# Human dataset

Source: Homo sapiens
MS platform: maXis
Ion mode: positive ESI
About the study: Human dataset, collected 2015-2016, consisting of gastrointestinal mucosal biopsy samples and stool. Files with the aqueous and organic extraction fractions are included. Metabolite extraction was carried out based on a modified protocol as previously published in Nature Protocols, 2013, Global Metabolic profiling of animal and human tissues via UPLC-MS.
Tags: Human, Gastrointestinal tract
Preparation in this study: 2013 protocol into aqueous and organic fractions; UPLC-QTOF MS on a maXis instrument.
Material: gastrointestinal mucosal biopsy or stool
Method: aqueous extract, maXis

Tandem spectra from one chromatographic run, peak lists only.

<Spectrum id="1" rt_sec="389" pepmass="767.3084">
<productMz>657.237 569.192 525.182 481.165 331.100 309.129 277.039 265.106 254.088 233.020 232.080 228.083 221.092 210.073 199.084 190.083 189.007 188.065 182.016 178.081 177.077 168.072 166.056 155.066 149.055 146.063 144.047 137.029 136.047 133.059 129.076 124.056 117.067 115.054 113.036 102.047</productMz>
<I>6 6 6 7 7 8 6 6 10 6 12 7 24 8 7 8 7 12 6 6 54 21 22 15 7 32 36 6 10 100 7 28 13 7 13 55</I>
</Spectrum>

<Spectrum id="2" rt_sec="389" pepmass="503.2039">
<productMz>491.150 482.166 435.141 394.137 391.113 349.112 277.037 262.066 249.077 240.062 221.095 196.045 193.066 183.050 177.076 174.038 173.026 166.053 155.066 152.026 147.007 146.063 144.048 139.007 138.005 137.033 136.042 134.061 133.059 124.056 117.011 115.053 102.047</productMz>
<I>11 9 11 10 10 14 10 14 10 20 15 16 8 9 59 31 8 12 12 19 12 14 16 13 14 8 9 17 100 22 8 8 45</I>
</Spectrum>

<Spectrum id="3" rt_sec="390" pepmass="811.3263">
<productMz>789.279 375.119 265.107 254.092 232.081 222.097 221.092 210.074 208.074 203.084 199.083 199.057 190.081 188.065 177.076 175.059 168.071 166.056 159.070 157.055 155.068 152.026 147.005 146.063 144.049 137.033 136.049 134.062 133.059 129.078 124.055 120.056 117.069 113.037 110.049 102.046</productMz>
<I>7 8 9 8 15 9 21 21 6 7 12 6 9 28 82 11 20 29 11 7 11 9 6 38 37 8 6 8 100 10 43 16 12 10 10 45</I>
</Spectrum>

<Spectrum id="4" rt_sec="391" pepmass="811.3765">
<productMz>277.058 254.104 245.095 243.110 240.095 235.758 233.095 232.098 228.100 221.108 219.090 212.105 210.086 201.089 197.101 191.088 190.092 188.075 177.086 175.067 168.082 166.066 160.024 159.071 155.078 146.073 144.057 136.056 133.068 131.051 129.083 124.062 120.064 117.075 110.055 102.053</productMz>
<I>9 12 9 8 12 8 9 13 10 27 12 8 16 13 8 10 19 17 71 12 9 17 8 11 10 26 38 21 100 10 23 20 14 11 9 26</I>
</Spectrum>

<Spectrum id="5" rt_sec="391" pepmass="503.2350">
<productMz>491.190 481.198 463.192 393.155 349.145 331.122 287.108 284.119 278.063 277.055 262.096 247.999 237.057 233.040 221.109 207.027 196.059 188.070 177.086 174.048 155.076 152.038 146.071 144.058 140.027 139.029 134.070 133.067 129.082 129.041 125.010 124.063 117.074 111.058 102.053 48.031</productMz>
<I>10 11 11 8 8 8 9 8 9 17 8 7 7 12 8 10 15 10 56 26 13 11 16 7 7 10 14 100 8 8 9 11 10 10 39 8</I>
</Spectrum>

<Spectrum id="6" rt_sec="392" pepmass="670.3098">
<productMz>613.252 437.170 393.159 349.134 277.058 265.128 254.107 233.099 232.098 221.107 210.087 204.044 199.095 199.066 190.092 188.077 177.087 175.069 174.048 168.085 166.066 165.061 161.023 159.077 155.077 146.073 144.057 138.012 133.067 131.051 129.084 124.063 117.073 115.061 113.044 102.054</productMz>
<I>9 6 8 9 7 8 12 6 6 18 10 7 9 6 14 13 85 13 6 18 33 6 6 7 9 40 52 7 100 8 13 49 10 8 6 66</I>
</Spectrum>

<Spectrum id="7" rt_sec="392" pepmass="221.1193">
<productMz>212.990 209.990 209.866 208.993 208.011 207.014 206.973 202.998 198.979 197.954 196.960 190.985 189.009 184.065 180.975 178.987 178.944 175.966 172.910 168.052 158.967 155.007 152.012 151.012 149.007 137.044 134.002 133.002 125.065 123.947 119.074 119.046 118.988 113.104 78.064 66.093</productMz>
<I>12 12 7 100 16 59 18 7 8 7 17 60 11 6 8 14 8 8 7 7 9 8 7 8 24 7 8 12 7 8 7 7 7 11 7 8</I>
</Spectrum>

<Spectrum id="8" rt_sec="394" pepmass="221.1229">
<productMz>214.969 211.846 210.002 208.996 208.017 207.091 207.017 205.914 196.967 194.981 193.974 191.982 190.986 189.011 180.966 180.098 178.993 175.100 171.000 166.084 165.069 164.975 164.931 162.957 153.992 151.016 149.012 147.056 144.984 136.998 135.034 134.930 124.049 120.012 118.991 99.987</productMz>
<I>13 10 10 91 8 12 98 12 10 19 9 15 100 21 19 14 9 11 13 10 10 12 8 14 11 19 23 8 13 8 19 11 16 8 12 12</I>
</Spectrum>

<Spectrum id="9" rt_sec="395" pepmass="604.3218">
<productMz>559.271 482.228 481.229 437.205 405.176 393.183 383.158 287.124 251.057 249.021 232.113 221.124 211.092 210.100 204.052 190.105 188.085 177.099 175.080 168.093 166.078 155.088 147.026 146.084 144.067 142.081 137.054 134.078 133.076 131.050 124.071 122.048 117.081 113.051 102.060</productMz>
<I>5 6 9 10 6 5 7 6 6 5 6 15 5 10 7 7 8 59 5 13 7 22 10 48 21 6 8 6 100 5 48 5 8 9 68</I>
</Spectrum>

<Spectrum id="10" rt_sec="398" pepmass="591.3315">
<productMz>589.364 573.304 569.288 567.281 542.939 525.269 523.258 481.241 303.162 301.142 276.107 265.157 221.130 210.105 207.052 199.112 199.089 180.093 177.130 177.104 175.083 168.097 166.086 161.056 160.037 155.090 152.051 146.086 144.070 138.025 133.080 131.057 125.037 124.075 102.063 64.922</productMz>
<I>18 13 23 24 15 13 14 18 19 53 14 14 13 14 15 29 16 15 13 87 20 19 31 20 19 52 14 93 29 20 100 17 15 72 76 16</I>
</Spectrum>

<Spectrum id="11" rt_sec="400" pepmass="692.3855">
<productMz>657.334 621.991 539.981 481.249 374.164 361.674 349.176 254.130 243.111 236.115 232.118 221.142 221.132 219.102 211.095 194.092 188.093 182.053 178.102 177.106 176.095 170.086 168.098 166.081 157.077 146.085 144.071 134.083 133.080 131.062 129.096 124.075 120.073 113.052 110.066 102.063</productMz>
<I>20 41 26 18 19 24 19 23 21 27 29 30 19 18 28 17 38 27 19 98 21 21 22 47 21 69 54 23 100 19 30 43 32 19 42 30</I>
</Spectrum>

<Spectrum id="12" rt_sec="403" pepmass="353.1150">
<productMz>269.034 251.075 251.023 243.055 241.002 233.012 225.043 223.044 222.992 214.039 209.028 207.033 205.029 204.981 204.018 200.023 197.009 196.015 195.013 191.017 189.022 186.007 181.016 177.002 172.009 167.997 163.005 160.991 150.027 149.023 139.015 130.010 121.005 112.000 102.994 93.989</productMz>
<I>4 2 5 2 2 3 3 13 2 5 6 5 2 3 36 2 3 3 100 2 4 48 3 25 4 21 2 2 2 17 5 11 5 6 6 5</I>
</Spectrum>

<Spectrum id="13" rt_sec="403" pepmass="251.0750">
<productMz>238.966 222.969 222.005 220.952 208.963 204.998 204.960 204.016 203.001 197.995 195.010 194.974 193.993 186.007 184.991 181.015 180.961 179.996 178.976 177.001 176.977 166.979 165.997 161.972 160.967 158.007 150.982 150.027 149.024 142.995 140.986 139.015 130.012 121.030 112.000 102.993</productMz>
<I>6 5 3 9 3 4 3 4 4 3 11 5 8 9 3 3 3 4 9 4 3 10 6 4 4 4 3 11 100 4 3 6 7 7 4 5</I>
</Spectrum>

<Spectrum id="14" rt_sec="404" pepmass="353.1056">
<productMz>269.026 251.067 251.015 243.048 240.995 233.005 225.038 223.037 222.985 214.032 209.022 207.027 205.024 204.975 204.012 200.017 197.005 196.009 195.008 189.017 186.002 181.010 177.049 176.997 172.005 167.992 163.000 160.986 149.019 139.012 133.062 130.007 121.002 111.997 102.992 93.987</productMz>
<I>5 2 5 2 2 4 3 12 3 5 7 4 2 3 31 3 3 4 100 2 43 3 2 28 3 18 2 2 16 4 1 12 7 6 6 3</I>
</Spectrum>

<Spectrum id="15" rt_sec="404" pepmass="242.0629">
<productMz>233.004 211.052 210.991 208.079 207.029 204.018 197.095 195.079 195.048 195.008 194.963 189.018 186.001 181.010 172.007 169.014 167.989 167.005 165.008 163.003 162.015 160.015 158.003 151.189 150.020 149.019 144.987 139.012 130.006 129.015 125.021 121.004 111.996 102.992 101.016 93.989</productMz>
<I>9 8 9 8 17 7 8 8 10 48 7 16 9 10 10 10 8 13 10 11 11 9 7 9 12 100 8 11 16 11 8 7 16 16 9 8</I>
</Spectrum>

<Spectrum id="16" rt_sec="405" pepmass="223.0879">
<productMz>177.048 151.023 150.022 149.020 122.028 121.025 93.030</productMz>
<I>1 2 25 100 2 25 2</I>
</Spectrum>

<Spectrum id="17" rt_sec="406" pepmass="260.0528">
<productMz>243.043 225.036 224.001 222.980 215.010 207.026 204.973 204.012 195.005 189.986 189.014 186.000 181.009 178.988 177.048 176.995 172.004 167.988 167.015 165.966 159.007 158.004 154.034 150.992 150.020 149.969 149.018 139.009 130.004 122.027 121.023 121.002 111.996 105.029 102.991 93.985</productMz>
<I>6 11 6 9 5 6 10 38 100 5 14 49 11 7 6 20 9 11 8 6 6 5 5 5 7 7 72 25 50 7 6 18 12 6 21 9</I>
</Spectrum>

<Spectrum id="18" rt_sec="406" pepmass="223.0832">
<productMz>177.044 151.020 150.018 149.016 122.025 121.022 93.029</productMz>
<I>1 1 19 100 2 19 1</I>
</Spectrum>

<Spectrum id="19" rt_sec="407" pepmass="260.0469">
<productMz>251.009 249.034 225.028 222.981 218.018 207.019 204.968 204.007 196.999 195.000 194.962 190.953 189.013 185.996 183.011 181.004 177.043 176.990 171.999 167.987 165.964 162.994 160.981 150.016 149.967 149.015 147.976 144.989 139.008 135.970 130.002 121.018 120.998 111.992 102.988 93.984</productMz>
<I>6 5 11 6 7 12 10 55 9 100 5 5 12 48 5 27 6 34 12 23 8 10 7 10 7 69 5 7 36 7 46 10 33 5 18 26</I>
</Spectrum>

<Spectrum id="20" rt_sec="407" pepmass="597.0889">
<productMz>411.042 393.022 375.015 374.972 318.055 317.051 315.019 300.044 299.116 299.043 287.027 282.035 281.032 269.018 251.007 245.067 243.039 234.003 232.999 225.030 207.018 197.116 189.011 177.101 166.078 155.088 149.015 146.087 145.079 144.068 136.052 133.078 124.073 117.082 111.066 102.062</productMz>
<I>5 16 9 4 4 32 4 15 3 100 3 6 55 8 20 3 4 4 11 8 6 3 3 11 3 4 3 4 3 6 3 9 9 3 3 9</I>
</Spectrum>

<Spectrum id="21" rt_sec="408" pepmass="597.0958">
<productMz>411.035 394.024 393.028 375.195 375.017 318.059 317.055 300.050 299.122 299.045 285.115 283.156 282.039 281.036 270.025 269.019 251.011 243.042 233.001 225.037 221.124 207.022 190.111 189.009 177.106 177.048 166.079 155.090 152.051 149.015 146.085 133.079 131.064 124.074 120.077 102.064</productMz>
<I>3 3 11 3 7 5 24 19 5 100 3 3 7 59 3 13 13 4 11 3 4 8 3 3 7 4 3 3 3 3 5 13 3 6 4 7</I>
</Spectrum>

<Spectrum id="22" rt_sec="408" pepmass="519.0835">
<productMz>519.079 335.025 333.025 319.020 317.012 316.025 315.015 299.005 298.011 297.007 291.953 287.030 271.026 269.020 266.016 251.010 243.043 236.998 233.069 232.999 226.036 225.032 208.028 207.023 189.010 185.071 163.004 160.981 158.039 150.019 149.015 146.088 140.066 133.078 124.074 102.063</productMz>
<I>7 22 43 8 27 11 100 11 14 54 7 9 8 83 7 72 29 8 7 58 8 50 8 52 24 8 7 7 9 8 20 7 9 20 12 8</I>
</Spectrum>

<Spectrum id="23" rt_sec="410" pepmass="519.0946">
<productMz>336.040 335.030 333.030 318.029 317.016 315.021 299.008 298.009 297.062 297.010 287.038 269.025 252.023 251.016 244.055 243.046 237.090 234.012 233.045 233.005 225.074 225.037 223.039 207.058 207.027 206.925 189.018 178.995 177.107 154.944 152.051 149.019 144.074 136.053 133.098 102.066</productMz>
<I>11 19 46 16 48 94 39 12 17 53 15 100 25 64 20 51 14 11 13 82 12 91 12 15 64 11 46 19 16 11 12 46 16 16 11 13</I>
</Spectrum>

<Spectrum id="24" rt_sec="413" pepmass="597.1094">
<productMz>411.051 394.037 393.035 375.023 318.063 317.062 301.053 300.055 299.133 299.052 289.159 288.155 287.039 282.045 281.041 270.028 269.026 252.017 251.016 245.070 243.046 233.007 225.037 221.132 207.027 189.016 177.106 177.048 166.084 149.021 146.090 138.028 134.086 133.084 124.078 102.067</productMz>
<I>3 3 11 10 7 28 5 18 4 100 3 5 4 6 58 5 14 4 16 3 5 8 3 3 6 4 6 3 5 4 5 3 3 9 4 5</I>
</Spectrum>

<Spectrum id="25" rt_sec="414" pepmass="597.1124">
<productMz>394.050 393.041 375.029 318.069 317.064 313.111 301.057 300.058 299.055 289.157 288.156 287.038 282.045 281.043 272.020 271.035 270.036 269.027 255.005 251.017 245.070 243.117 243.048 233.008 225.040 207.029 188.100 177.109 177.051 149.020 146.097 144.076 133.084 124.078 120.078 102.065</productMz>
<I>3 12 8 5 33 3 3 21 100 6 9 4 9 63 3 3 4 11 3 14 3 3 4 11 5 4 3 3 6 6 4 3 10 6 3 4</I>
</Spectrum>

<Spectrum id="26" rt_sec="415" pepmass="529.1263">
<productMz>343.070 334.991 327.058 326.055 325.097 325.052 308.045 307.042 306.021 287.039 280.072 270.033 269.027 251.018 245.073 243.877 243.049 234.008 233.007 225.037 224.037 213.016 207.029 199.123 196.184 195.010 190.021 189.017 177.106 177.049 155.922 150.024 149.020 133.087 124.077 102.067</productMz>
<I>9 7 5 12 5 100 9 92 6 7 5 12 49 38 6 5 17 5 30 18 5 4 23 5 5 6 6 14 10 7 5 5 12 5 4 8</I>
</Spectrum>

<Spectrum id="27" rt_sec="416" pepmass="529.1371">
<productMz>326.061 325.059 315.047 315.024 311.047 308.051 307.048 305.029 303.196 287.044 270.034 269.034 251.999 251.022 247.299 243.053 234.009 233.013 226.102 226.049 225.041 208.035 207.031 189.023 181.035 177.052 168.105 160.077 152.077 152.054 149.050 149.026 133.085 102.071 82.965 65.973</productMz>
<I>18 100 10 7 8 11 69 7 5 7 14 31 7 39 6 19 7 35 5 14 28 9 19 18 6 8 5 6 6 7 5 18 9 5 6 6</I>
</Spectrum>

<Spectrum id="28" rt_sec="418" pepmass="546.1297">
<productMz>493.999 488.721 429.169 429.025 425.221 383.260 360.067 342.050 324.038 295.244 287.239 287.042 281.048 279.035 270.033 269.033 251.020 245.087 243.052 240.116 235.024 233.013 225.040 225.006 215.053 207.034 195.013 187.024 183.031 177.112 177.053 160.048 149.022 133.085 124.080 120.080</productMz>
<I>15 12 12 12 13 14 27 100 67 15 12 12 17 15 19 61 48 20 42 12 14 26 17 14 21 45 12 12 12 31 24 12 23 36 20 11</I>
</Spectrum>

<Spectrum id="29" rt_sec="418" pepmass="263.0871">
<productMz>251.019 244.061 243.050 241.050 240.999 225.043 222.997 208.035 207.034 204.019 196.014 195.067 195.012 186.007 181.070 181.014 179.000 177.002 172.009 167.997 163.003 160.992 159.844 153.998 150.025 149.023 145.025 144.999 139.015 133.028 130.010 121.004 112.000 104.991 102.996 93.987</productMz>
<I>9 9 10 8 12 21 8 9 21 44 14 9 100 46 7 22 8 27 13 42 16 10 8 18 9 53 7 10 41 7 41 11 10 12 8 12</I>
</Spectrum>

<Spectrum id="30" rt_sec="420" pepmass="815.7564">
<productMz>655.316 497.277 301.145 283.171 283.142 251.147 243.128 242.145 228.128 221.126 215.134 209.091 202.119 201.113 197.124 187.106 185.162 185.126 177.108 173.124 173.089 171.105 166.085 159.108 159.089 155.076 152.102 149.021 136.072 133.088 129.100 126.054 120.077 110.068 102.065 101.070</productMz>
<I>26 26 54 25 26 25 36 27 47 27 45 30 26 27 25 25 48 25 31 37 24 25 25 30 41 25 27 28 69 33 85 28 100 25 30 33</I>
</Spectrum>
